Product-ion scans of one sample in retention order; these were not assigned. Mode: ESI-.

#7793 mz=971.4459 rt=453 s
{"msms": [[124.016,86],[135.028,86],[154.999,86],[183.026,86],[189.004,86],[193.032,86],[250.083,86],[259.092,86],[265.031,86],[321.063,86],[349.127,86],[851.243,100],[862.300,100],[941.544,100]]}

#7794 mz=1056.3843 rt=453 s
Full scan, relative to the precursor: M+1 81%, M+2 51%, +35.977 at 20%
{"msms": [[142.051,43],[193.032,43],[351.057,43],[356.221,43],[502.031,43],[521.162,43],[531.119,43],[575.161,43],[581.304,43],[651.825,43],[713.693,43],[733.935,43],[971.291,100],[971.392,100]]}

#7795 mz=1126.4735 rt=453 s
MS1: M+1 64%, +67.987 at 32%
{"msms": [[154.999,86],[238.029,86],[260.018,86],[406.820,86],[496.044,86],[507.094,86],[650.817,86],[664.102,86],[797.132,86],[837.103,86],[907.393,86],[921.774,86],[1056.270,100],[1056.393,100]]}

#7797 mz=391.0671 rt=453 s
{"msms": [[59.014,67],[61.991,100],[72.993,33],[89.027,33],[113.027,33],[133.013,33],[154.995,33],[193.038,67],[216.039,67],[235.050,33],[257.017,33],[289.007,33],[328.244,33],[331.030,33]]}

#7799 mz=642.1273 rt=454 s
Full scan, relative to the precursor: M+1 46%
{"msms": [[59.012,29],[124.000,29],[242.002,33],[260.027,33],[286.002,67],[304.014,100],[381.120,33],[421.102,33],[443.073,33],[475.035,33],[517.076,67],[568.085,33],[588.199,100],[598.286,33]]}

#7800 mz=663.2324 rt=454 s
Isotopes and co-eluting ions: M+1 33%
{"msms": [[141.013,25],[143.036,25],[161.047,25],[175.026,75],[179.059,25],[193.040,25],[259.144,25],[291.073,21],[293.102,21],[294.041,21],[355.090,100],[411.112,25],[413.049,21],[619.294,25]]}

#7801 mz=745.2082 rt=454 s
{"msms": [[59.016,43],[113.025,50],[119.030,43],[161.046,43],[175.024,50],[235.057,43],[293.184,50],[355.090,100],[377.060,50],[569.181,100],[625.103,50],[663.194,100],[682.440,50],[709.472,50]]}

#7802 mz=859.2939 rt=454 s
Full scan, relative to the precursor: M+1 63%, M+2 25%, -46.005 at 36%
{"msms": [[71.016,21],[165.015,21],[179.051,21],[259.010,21],[320.954,21],[346.015,21],[437.133,21],[439.162,21],[721.339,25],[739.122,25],[745.163,100],[779.296,50],[819.265,25],[856.602,25]]}

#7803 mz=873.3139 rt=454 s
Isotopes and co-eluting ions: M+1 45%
{"msms": [[154.994,43],[235.040,50],[245.021,43],[325.155,43],[382.139,43],[392.067,43],[413.077,43],[457.160,43],[463.700,43],[753.125,50],[772.231,50],[813.467,100],[833.769,50],[859.228,50]]}

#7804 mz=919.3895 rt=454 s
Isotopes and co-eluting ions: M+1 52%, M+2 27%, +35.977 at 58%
{"msms": [[70.994,17],[194.029,17],[254.978,17],[259.010,17],[307.831,17],[514.080,17],[532.999,17],[538.147,17],[797.855,20],[811.280,20],[829.307,100],[859.170,20],[873.274,40],[901.332,60]]}

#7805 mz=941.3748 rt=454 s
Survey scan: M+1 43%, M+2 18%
{"msms": [[61.985,43],[89.026,43],[217.040,43],[311.176,43],[384.083,43],[445.024,43],[450.102,43],[464.127,43],[497.977,43],[524.153,50],[901.754,50],[919.186,50],[919.310,100],[938.373,100]]}

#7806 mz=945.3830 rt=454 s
{"msms": [[283.356,15],[321.982,15],[325.081,15],[331.012,17],[373.040,15],[446.992,15],[456.040,15],[468.488,15],[470.129,15],[490.128,15],[742.247,17],[855.171,17],[885.300,17],[941.315,100]]}

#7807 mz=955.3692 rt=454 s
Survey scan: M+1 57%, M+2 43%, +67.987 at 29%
{"msms": [[141.016,43],[421.093,43],[441.235,43],[443.141,43],[480.044,43],[503.140,43],[526.088,43],[594.240,43],[615.160,43],[645.030,43],[829.303,100],[895.129,50],[945.230,100],[945.334,100]]}

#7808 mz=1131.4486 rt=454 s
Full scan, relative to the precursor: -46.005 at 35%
{"msms": [[126.904,86],[133.011,86],[186.069,86],[387.196,86],[451.054,86],[750.220,86],[769.262,86],[818.698,86],[921.348,86],[955.163,86],[955.363,100],[979.437,86],[1035.288,100],[1127.838,100]]}

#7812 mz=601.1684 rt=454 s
{"msms": [[61.991,33],[71.013,29],[124.010,33],[141.021,33],[215.071,33],[367.058,100],[370.236,33],[377.076,33],[448.098,33],[538.261,33],[539.008,33],[560.128,33],[561.166,67],[583.227,67]]}

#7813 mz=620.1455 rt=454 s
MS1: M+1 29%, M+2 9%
{"msms": [[73.031,7],[96.970,14],[124.011,21],[166.018,28],[175.024,14],[220.029,21],[282.036,14],[331.035,14],[421.087,69],[433.090,14],[453.095,28],[477.086,47],[495.096,100],[602.097,14]]}

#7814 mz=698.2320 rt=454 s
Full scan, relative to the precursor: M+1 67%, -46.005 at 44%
{"msms": [[61.989,50],[246.070,43],[253.049,43],[257.161,43],[289.961,43],[311.161,50],[313.180,43],[315.098,43],[333.058,43],[368.200,43],[421.102,50],[453.095,100],[578.039,50],[620.095,100]]}

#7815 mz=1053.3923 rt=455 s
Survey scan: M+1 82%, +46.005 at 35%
{"msms": [[154.992,86],[311.171,86],[353.098,86],[507.053,86],[608.528,86],[610.999,86],[635.139,86],[641.245,86],[649.176,86],[698.194,100],[730.266,86],[770.283,86],[932.145,100],[962.146,100]]}

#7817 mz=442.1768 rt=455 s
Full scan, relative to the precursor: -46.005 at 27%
{"msms": [[61.993,100],[71.012,86],[73.029,86],[80.920,86],[98.956,86],[101.028,86],[140.075,86],[146.087,86],[161.038,100],[174.042,86],[197.102,100],[221.066,86],[256.049,86],[342.240,100]]}

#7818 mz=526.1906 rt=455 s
{"msms": [[59.019,50],[60.019,43],[61.989,50],[72.995,50],[78.959,43],[84.013,43],[85.030,43],[96.961,43],[100.036,43],[142.054,50],[175.024,50],[224.102,50],[259.012,100],[508.237,100]]}

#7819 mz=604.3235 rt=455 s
{"msms": [[86.036,29],[117.977,29],[142.056,29],[152.008,29],[160.064,29],[213.031,29],[216.880,29],[242.124,29],[442.011,33],[518.044,33],[530.244,33],[542.252,33],[544.122,33],[574.294,100]]}

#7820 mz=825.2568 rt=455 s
{"msms": [[96.960,43],[136.038,43],[141.009,43],[159.028,43],[341.115,50],[443.132,100],[485.146,100],[487.102,50],[503.164,50],[516.111,100],[545.159,50],[587.170,50],[604.275,50],[665.156,50]]}

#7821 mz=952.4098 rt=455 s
{"msms": [[40.944,29],[88.020,29],[124.010,29],[139.973,29],[228.022,29],[243.017,29],[732.325,100],[733.306,33],[825.264,33],[892.216,33],[892.334,33],[912.275,33],[912.840,33],[934.235,33]]}

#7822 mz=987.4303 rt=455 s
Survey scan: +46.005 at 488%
{"msms": [[149.049,43],[154.057,43],[157.023,43],[238.085,43],[338.944,43],[372.210,43],[412.144,43],[435.072,43],[627.187,43],[638.148,43],[679.663,43],[704.107,43],[732.283,100],[952.337,50]]}

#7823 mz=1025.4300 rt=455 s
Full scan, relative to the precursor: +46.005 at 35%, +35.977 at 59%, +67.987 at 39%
{"msms": [[141.009,86],[642.950,86],[658.079,86],[665.265,86],[675.234,86],[853.137,86],[854.209,86],[858.992,86],[873.207,86],[905.124,100],[965.269,100],[987.205,100],[987.369,100],[1007.268,100]]}

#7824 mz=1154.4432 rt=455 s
{"msms": [[101.021,43],[214.071,43],[216.090,43],[358.053,43],[416.314,43],[518.236,43],[706.783,43],[730.421,43],[754.216,43],[1025.309,100],[1094.178,50],[1094.364,50],[1123.786,50],[1150.766,50]]}

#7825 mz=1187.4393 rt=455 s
{"msms": [[477.021,86],[498.046,86],[535.083,86],[624.916,86],[659.207,86],[663.172,100],[682.054,86],[1035.486,86],[1039.986,86],[1053.302,86],[1126.115,100],[1127.303,100],[1154.411,100],[1169.390,100]]}

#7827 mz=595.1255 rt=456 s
{"msms": [[42.001,43],[59.015,43],[61.985,43],[115.009,43],[122.979,43],[124.999,43],[139.084,43],[155.002,43],[174.045,43],[188.998,100],[223.029,43],[239.057,43],[535.494,50],[551.214,50]]}

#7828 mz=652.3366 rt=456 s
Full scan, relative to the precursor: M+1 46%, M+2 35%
{"msms": [[124.999,43],[132.032,43],[138.030,43],[188.996,43],[190.000,43],[202.130,43],[246.140,100],[315.120,50],[387.108,50],[405.144,100],[476.151,50],[595.104,50],[595.272,50],[608.299,50]]}

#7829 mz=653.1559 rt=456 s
{"msms": [[59.011,50],[127.050,43],[148.057,43],[195.066,43],[212.054,43],[223.022,43],[247.100,43],[260.077,43],[297.039,43],[405.141,50],[428.959,50],[444.959,50],[450.952,50],[489.005,100]]}

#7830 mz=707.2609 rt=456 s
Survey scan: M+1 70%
{"msms": [[96.959,86],[124.018,100],[126.032,86],[141.014,100],[157.010,86],[186.073,86],[224.016,86],[256.981,86],[259.065,86],[265.150,86],[294.024,86],[307.903,86],[587.027,100],[647.205,100]]}

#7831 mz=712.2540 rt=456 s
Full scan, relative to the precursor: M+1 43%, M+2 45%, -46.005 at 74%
{"msms": [[61.989,86],[143.985,86],[181.037,86],[208.042,86],[228.034,86],[255.321,86],[256.931,86],[259.010,86],[280.090,86],[285.912,86],[299.092,86],[591.944,100],[650.294,100],[652.098,100]]}

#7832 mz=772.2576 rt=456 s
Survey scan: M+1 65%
{"msms": [[61.991,43],[99.010,43],[124.002,43],[132.024,43],[138.974,43],[166.023,43],[175.026,43],[219.044,43],[709.510,100],[712.264,50],[728.198,50],[728.308,50],[752.019,50],[763.263,50]]}

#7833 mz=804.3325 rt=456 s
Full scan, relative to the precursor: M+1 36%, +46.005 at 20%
{"msms": [[124.013,33],[143.968,29],[166.029,29],[175.080,29],[235.076,29],[342.056,33],[709.484,67],[724.199,33],[745.209,67],[763.721,33],[764.250,67],[772.168,33],[778.253,100],[786.275,67]]}

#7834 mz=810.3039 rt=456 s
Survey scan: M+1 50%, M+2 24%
{"msms": [[61.986,43],[83.012,43],[117.968,43],[141.009,43],[257.145,43],[343.073,43],[365.047,43],[395.090,43],[425.126,100],[470.150,43],[586.129,50],[628.216,50],[792.244,50],[804.290,100]]}

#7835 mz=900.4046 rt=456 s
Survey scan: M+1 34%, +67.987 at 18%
{"msms": [[147.866,86],[303.017,86],[305.997,86],[341.121,86],[347.997,86],[396.132,86],[505.121,86],[533.151,86],[539.119,86],[573.140,86],[736.267,100],[810.248,100],[856.322,100],[882.292,100]]}

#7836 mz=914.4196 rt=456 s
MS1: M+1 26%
{"msms": [[179.064,86],[343.057,86],[429.198,86],[446.125,86],[456.115,86],[576.189,86],[588.216,86],[592.132,86],[601.280,86],[619.934,86],[651.287,86],[662.174,86],[874.778,100],[900.379,100]]}

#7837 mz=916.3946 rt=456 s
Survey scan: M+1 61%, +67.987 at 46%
{"msms": [[72.991,86],[147.059,86],[201.084,86],[273.122,86],[326.040,86],[355.127,86],[375.201,86],[412.038,86],[486.129,86],[490.044,86],[503.143,86],[872.319,100],[907.922,100],[914.293,100]]}

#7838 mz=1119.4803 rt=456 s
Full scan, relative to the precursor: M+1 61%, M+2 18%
{"msms": [[154.997,86],[433.058,86],[453.852,86],[543.995,86],[549.081,86],[624.235,86],[679.023,86],[684.714,86],[793.277,86],[804.278,86],[856.302,86],[887.417,86],[903.338,86],[916.325,100]]}

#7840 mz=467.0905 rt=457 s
{"msms": [[43.021,29],[87.010,67],[113.025,33],[115.009,100],[124.990,33],[157.012,33],[175.016,67],[235.040,33],[273.020,33],[333.017,33],[346.983,33],[393.064,33],[407.254,33],[449.119,33]]}

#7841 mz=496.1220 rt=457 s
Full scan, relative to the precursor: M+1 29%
{"msms": [[61.988,100],[78.916,43],[115.001,43],[119.031,43],[124.007,100],[126.021,50],[131.038,43],[139.001,43],[142.007,43],[144.022,50],[175.020,100],[246.048,50],[333.043,50],[452.180,50]]}

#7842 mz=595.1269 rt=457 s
{"msms": [[59.014,50],[72.991,43],[96.964,50],[141.019,50],[189.000,100],[190.004,50],[368.006,50],[475.026,50],[534.993,50],[535.474,50],[535.832,100],[541.478,50],[541.841,50],[542.158,50]]}

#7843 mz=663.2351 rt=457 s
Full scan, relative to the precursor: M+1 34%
{"msms": [[72.993,9],[87.007,11],[113.024,11],[131.036,22],[157.009,11],[175.022,33],[177.047,11],[321.053,11],[355.090,100],[483.125,22],[595.258,11],[600.350,11],[603.198,11],[645.187,11]]}

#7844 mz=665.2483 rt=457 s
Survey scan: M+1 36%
{"msms": [[101.019,25],[161.047,50],[179.051,25],[259.139,25],[281.092,50],[323.093,25],[341.097,100],[355.095,25],[357.105,25],[383.120,25],[443.144,50],[503.171,50],[545.186,25],[663.187,75]]}

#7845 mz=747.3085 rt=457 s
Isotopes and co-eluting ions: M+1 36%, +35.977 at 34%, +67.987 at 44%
{"msms": [[83.009,86],[101.026,86],[132.039,86],[161.042,100],[179.048,86],[185.092,86],[244.997,86],[294.174,86],[304.117,86],[322.129,86],[443.135,100],[586.221,100],[628.216,100],[665.215,100]]}

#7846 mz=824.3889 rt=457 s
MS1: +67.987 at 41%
{"msms": [[141.011,43],[217.007,43],[308.892,43],[348.117,43],[390.066,43],[397.019,43],[400.128,43],[415.071,43],[434.196,43],[469.163,43],[556.190,100],[747.163,50],[764.273,100],[794.805,50]]}

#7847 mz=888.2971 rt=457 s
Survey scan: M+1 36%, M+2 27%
{"msms": [[61.985,33],[141.822,29],[161.056,29],[186.084,29],[232.969,29],[323.093,33],[368.076,29],[443.117,33],[481.057,29],[503.156,33],[587.187,33],[665.222,100],[824.305,33],[828.134,67]]}

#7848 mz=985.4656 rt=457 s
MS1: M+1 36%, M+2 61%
{"msms": [[142.049,43],[155.037,43],[169.012,43],[219.046,43],[259.008,50],[351.079,43],[447.075,43],[454.139,43],[481.168,43],[485.020,43],[485.156,43],[792.284,100],[888.255,100],[925.332,50]]}

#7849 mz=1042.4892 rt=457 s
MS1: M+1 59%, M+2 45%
{"msms": [[382.139,50],[448.042,43],[506.120,43],[519.191,43],[633.118,43],[652.263,43],[652.554,43],[675.231,43],[753.175,43],[782.245,43],[804.223,43],[821.314,100],[878.361,50],[985.384,100]]}

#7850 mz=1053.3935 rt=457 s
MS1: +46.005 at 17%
{"msms": [[94.028,29],[215.106,29],[265.020,29],[305.010,29],[317.122,29],[326.040,29],[383.123,29],[404.090,29],[507.142,29],[512.205,29],[567.007,29],[628.343,29],[1042.245,33],[1042.440,100]]}

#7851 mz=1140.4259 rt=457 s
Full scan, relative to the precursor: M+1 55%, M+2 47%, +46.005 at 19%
{"msms": [[399.088,43],[478.051,43],[505.112,43],[507.088,43],[507.835,50],[624.133,43],[795.273,43],[836.039,43],[844.287,43],[847.741,43],[892.893,43],[943.326,50],[960.256,50],[1053.371,100]]}

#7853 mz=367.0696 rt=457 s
{"msms": [[57.042,50],[59.010,50],[69.001,43],[73.028,50],[85.033,100],[87.013,100],[103.041,43],[113.028,50],[115.001,100],[121.025,43],[122.977,43],[129.022,100],[175.025,50],[191.039,50]]}

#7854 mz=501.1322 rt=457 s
{"msms": [[73.033,43],[85.030,50],[89.023,50],[96.974,43],[114.998,50],[143.031,50],[193.030,100],[210.080,50],[242.988,50],[307.069,50],[327.210,50],[439.315,50],[465.293,100],[483.099,50]]}

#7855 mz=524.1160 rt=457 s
{"msms": [[61.990,43],[72.995,43],[78.954,43],[87.009,43],[98.067,43],[109.042,43],[173.008,50],[211.104,100],[259.010,50],[350.047,50],[434.038,50],[442.026,50],[501.111,50],[506.224,50]]}

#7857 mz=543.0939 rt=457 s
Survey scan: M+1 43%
{"msms": [[59.018,33],[61.990,29],[112.047,29],[158.997,33],[167.046,29],[173.010,29],[175.020,29],[186.155,29],[236.053,33],[266.926,33],[326.039,33],[342.016,100],[480.250,33],[527.100,33]]}

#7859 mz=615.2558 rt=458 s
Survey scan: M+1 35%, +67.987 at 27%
{"msms": [[61.988,100],[72.997,86],[83.014,86],[87.009,86],[143.036,86],[161.044,86],[163.049,86],[175.022,86],[220.083,100],[304.153,100],[408.148,100],[450.170,100],[549.070,100],[571.163,100]]}

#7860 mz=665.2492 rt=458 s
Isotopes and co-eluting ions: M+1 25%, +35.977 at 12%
{"msms": [[73.027,20],[97.028,20],[161.052,100],[179.055,40],[281.083,40],[303.157,20],[323.087,40],[341.112,60],[356.088,20],[383.111,40],[443.135,40],[545.175,40],[587.190,40],[615.195,40]]}

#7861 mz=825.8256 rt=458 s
{"msms": [[172.030,86],[175.020,86],[302.069,86],[324.096,100],[341.110,100],[342.115,86],[373.303,86],[383.100,100],[385.081,86],[413.117,86],[443.143,86],[444.135,86],[503.149,100],[666.226,100]]}

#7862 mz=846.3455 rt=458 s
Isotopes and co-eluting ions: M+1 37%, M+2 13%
{"msms": [[124.011,29],[186.084,29],[257.156,29],[281.087,29],[305.056,29],[341.107,29],[387.998,29],[393.158,29],[421.185,29],[424.057,29],[545.149,33],[643.228,100],[828.242,33],[843.719,67]]}

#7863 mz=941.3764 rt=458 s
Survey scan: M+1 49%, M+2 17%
{"msms": [[155.035,21],[158.046,21],[189.057,21],[266.096,21],[282.016,21],[336.877,21],[338.889,21],[349.140,21],[439.097,25],[464.133,21],[466.115,21],[479.145,21],[846.325,100],[938.423,25]]}

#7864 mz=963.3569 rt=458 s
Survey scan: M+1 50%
{"msms": [[114.932,22],[125.004,22],[142.047,25],[226.075,22],[246.014,22],[297.131,22],[335.156,22],[546.153,22],[650.257,22],[664.156,22],[689.174,22],[760.098,22],[783.254,22],[941.318,100]]}

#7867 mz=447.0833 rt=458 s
{"msms": [[61.989,100],[120.008,20],[124.002,20],[128.045,20],[143.042,20],[153.012,20],[201.026,40],[236.057,40],[294.072,40],[304.053,60],[326.047,100],[328.050,60],[372.023,40],[384.246,100]]}

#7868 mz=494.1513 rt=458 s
{"msms": [[61.988,100],[71.015,50],[78.959,43],[99.024,43],[122.971,50],[124.011,50],[193.040,43],[198.001,43],[236.053,50],[384.213,50],[404.050,50],[406.183,50],[434.097,50],[447.182,50]]}

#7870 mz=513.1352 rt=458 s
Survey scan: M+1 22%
{"msms": [[72.993,7],[101.019,11],[103.038,7],[113.024,11],[131.033,19],[157.010,14],[175.024,61],[179.047,7],[193.028,7],[235.050,7],[304.063,14],[379.090,7],[451.328,100],[453.097,7]]}

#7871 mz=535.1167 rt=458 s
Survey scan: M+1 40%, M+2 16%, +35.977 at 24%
{"msms": [[61.994,33],[72.992,29],[80.918,33],[87.007,29],[149.025,33],[169.012,33],[234.071,33],[239.016,33],[359.065,33],[401.061,33],[451.310,100],[472.304,33],[475.047,33],[513.099,33]]}

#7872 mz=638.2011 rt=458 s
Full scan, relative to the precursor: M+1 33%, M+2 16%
{"msms": [[113.027,43],[126.057,43],[128.033,43],[130.052,43],[133.993,43],[142.056,43],[153.018,43],[155.027,43],[157.023,43],[325.188,50],[377.139,50],[458.107,50],[616.203,50],[620.095,100]]}

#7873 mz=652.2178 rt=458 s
{"msms": [[61.989,43],[102.034,43],[124.005,50],[127.004,43],[137.038,43],[154.047,43],[155.013,43],[175.027,43],[326.035,100],[476.163,50],[572.074,50],[612.135,50],[634.027,50],[638.191,100]]}

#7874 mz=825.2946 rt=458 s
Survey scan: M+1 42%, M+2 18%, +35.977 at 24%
{"msms": [[161.047,32],[179.053,16],[281.080,16],[321.131,16],[323.090,79],[341.102,100],[369.101,16],[419.114,16],[443.129,32],[485.150,16],[503.149,63],[531.158,16],[587.190,32],[665.229,32]]}

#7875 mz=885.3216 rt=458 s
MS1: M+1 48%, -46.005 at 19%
{"msms": [[101.027,20],[161.045,20],[305.068,20],[323.100,60],[341.113,40],[369.112,20],[443.141,40],[467.081,20],[485.147,20],[503.155,100],[531.161,20],[545.159,40],[587.153,40],[665.229,100]]}

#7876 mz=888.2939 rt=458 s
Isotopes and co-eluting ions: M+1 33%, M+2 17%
{"msms": [[61.993,43],[323.126,50],[341.118,50],[503.162,100],[545.156,50],[587.184,50],[605.208,50],[665.225,50],[666.208,100],[775.072,50],[822.546,50],[828.275,50],[848.269,50],[885.287,50]]}

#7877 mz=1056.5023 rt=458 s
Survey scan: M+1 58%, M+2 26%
{"msms": [[397.086,43],[503.130,43],[505.093,43],[545.185,43],[550.092,43],[572.051,43],[608.181,43],[645.268,43],[665.211,43],[666.230,43],[888.263,100],[937.021,100],[996.327,50],[1012.449,50]]}

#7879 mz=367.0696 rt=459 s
{"msms": [[57.034,43],[59.012,50],[72.991,43],[85.028,50],[87.005,50],[89.026,43],[95.013,43],[96.970,43],[113.028,50],[122.971,50],[129.025,50],[175.027,50],[191.020,50],[209.030,100]]}

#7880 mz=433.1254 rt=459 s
{"msms": [[61.988,100],[370.225,67]]}

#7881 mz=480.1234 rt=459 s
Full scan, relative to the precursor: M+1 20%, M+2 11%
{"msms": [[61.983,33],[72.987,33],[100.034,33],[102.054,67],[113.025,33],[128.037,67],[130.057,33],[146.041,100],[154.049,33],[175.026,67],[224.060,67],[242.067,67],[268.044,67],[370.233,67]]}

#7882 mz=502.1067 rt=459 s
{"msms": [[61.990,100],[71.017,8],[72.991,8],[78.958,8],[101.027,8],[113.030,8],[157.017,9],[234.036,9],[281.012,9],[309.179,9],[326.042,18],[440.332,9],[466.279,9],[480.241,18]]}

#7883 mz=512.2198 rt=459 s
{"msms": [[59.019,20],[61.994,20],[87.005,17],[109.030,17],[115.001,20],[159.008,17],[174.077,17],[181.234,17],[288.114,20],[290.107,20],[336.052,20],[408.137,20],[451.322,40],[452.335,100]]}

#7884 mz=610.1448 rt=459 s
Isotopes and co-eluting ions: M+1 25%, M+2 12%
{"msms": [[61.990,33],[157.986,33],[253.040,100],[271.064,67],[272.099,33],[287.020,33],[303.027,33],[305.046,67],[306.076,67],[337.027,33],[338.049,67],[528.079,33],[548.116,33],[550.056,33]]}

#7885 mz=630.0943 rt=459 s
{"msms": [[61.993,43],[115.051,43],[123.057,43],[131.025,43],[141.018,43],[182.010,100],[184.008,43],[296.047,50],[516.076,100],[550.049,50],[567.358,100],[570.069,50],[610.089,50],[612.045,100]]}

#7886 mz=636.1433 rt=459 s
{"msms": [[61.986,29],[115.007,33],[141.019,29],[179.053,29],[181.031,29],[182.008,33],[192.072,29],[196.027,29],[216.996,29],[236.868,29],[251.006,29],[265.148,33],[618.091,100],[630.151,33]]}

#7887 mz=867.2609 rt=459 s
{"msms": [[79.956,43],[97.028,43],[99.005,43],[127.034,43],[141.014,100],[179.055,43],[265.159,43],[275.051,43],[314.098,43],[317.131,43],[323.075,43],[349.041,43],[760.377,50],[806.942,50]]}

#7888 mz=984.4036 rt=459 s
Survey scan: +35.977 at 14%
{"msms": [[61.989,86],[130.062,86],[184.019,86],[273.022,86],[425.062,86],[477.141,86],[503.199,86],[512.214,100],[531.164,86],[545.074,86],[584.198,86],[586.588,86],[867.172,100],[944.335,100]]}

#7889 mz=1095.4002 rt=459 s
{"msms": [[161.012,43],[340.112,43],[346.070,43],[567.204,43],[627.107,43],[683.710,43],[783.145,43],[902.303,43],[907.083,43],[920.290,43],[984.342,100],[984.466,50],[1035.193,50],[1077.295,50]]}

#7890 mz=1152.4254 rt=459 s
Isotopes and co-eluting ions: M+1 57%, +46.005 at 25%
{"msms": [[124.011,86],[337.990,86],[376.097,86],[433.096,86],[693.179,86],[693.738,86],[705.454,86],[764.269,86],[839.231,86],[856.133,86],[1092.213,100],[1095.336,100],[1095.466,100],[1122.765,100]]}

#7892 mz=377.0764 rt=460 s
{"msms": [[59.018,50],[60.994,43],[61.989,100],[87.007,43],[91.032,43],[96.049,50],[96.971,43],[100.993,43],[105.995,43],[137.080,43],[138.989,43],[146.051,43],[147.035,43],[341.208,50]]}

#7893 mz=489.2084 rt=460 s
{"msms": [[61.989,100],[131.031,33],[146.046,33],[184.082,33],[226.126,33],[309.055,33],[339.091,33],[356.131,33],[373.164,33],[406.908,33],[415.044,100],[426.305,67],[445.202,33],[471.177,33]]}

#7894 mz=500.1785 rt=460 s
{"msms": [[61.989,100],[73.028,43],[75.007,50],[80.969,43],[113.032,43],[128.039,43],[257.150,50],[311.010,50],[370.233,50],[426.285,50],[438.305,50],[440.340,100],[482.272,50],[489.300,50]]}

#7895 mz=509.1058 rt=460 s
{"msms": [[59.015,100],[61.986,50],[85.029,43],[87.010,43],[113.027,50],[115.009,43],[124.043,43],[138.972,43],[140.008,43],[141.016,43],[149.051,43],[151.978,43],[175.025,50],[308.030,50]]}

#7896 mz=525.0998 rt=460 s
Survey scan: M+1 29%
{"msms": [[59.017,33],[73.031,67],[87.012,67],[101.023,67],[102.987,33],[113.021,33],[115.001,67],[131.038,67],[154.997,33],[173.008,33],[175.025,100],[193.035,67],[349.033,67],[465.320,67]]}

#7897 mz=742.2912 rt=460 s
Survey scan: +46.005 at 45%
{"msms": [[61.989,100],[72.993,43],[73.990,43],[140.048,43],[236.046,43],[243.131,43],[259.021,43],[270.925,43],[278.012,43],[308.030,43],[390.049,43],[545.146,50],[681.925,50],[724.160,50]]}

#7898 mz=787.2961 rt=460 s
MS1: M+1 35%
{"msms": [[61.988,86],[111.019,86],[113.027,86],[122.971,86],[154.055,86],[159.013,86],[179.042,86],[181.050,86],[259.021,86],[527.081,100],[623.139,100],[723.211,100],[724.455,100],[742.192,100]]}

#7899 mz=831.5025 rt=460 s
{"msms": [[143.029,43],[266.137,43],[271.168,43],[276.082,43],[304.058,50],[310.990,43],[378.983,43],[439.191,43],[481.232,43],[494.058,43],[510.260,43],[524.815,43],[541.035,43],[787.235,100]]}

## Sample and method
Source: Haliotis discus hannai
Mass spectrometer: ABI Sciex 5600 TripleTOF
Study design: Juvenile Pacific abalone were acclimated at 10 °C or 30 °C for 62 days, then exposed to acute 31 °C heat stress. Hepatopancreas metabolomes were compared before and after heat exposure to study metabolic adaptation to heat.
Material: hepatopancreas
Method: negative ion mode, HILIC
Treatment: 31 °C acute heat for 3 hours
Acclimation: 30 °C for 62 days
Sample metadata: heat exposure: group H exposure to 31°C for 3hours
Study: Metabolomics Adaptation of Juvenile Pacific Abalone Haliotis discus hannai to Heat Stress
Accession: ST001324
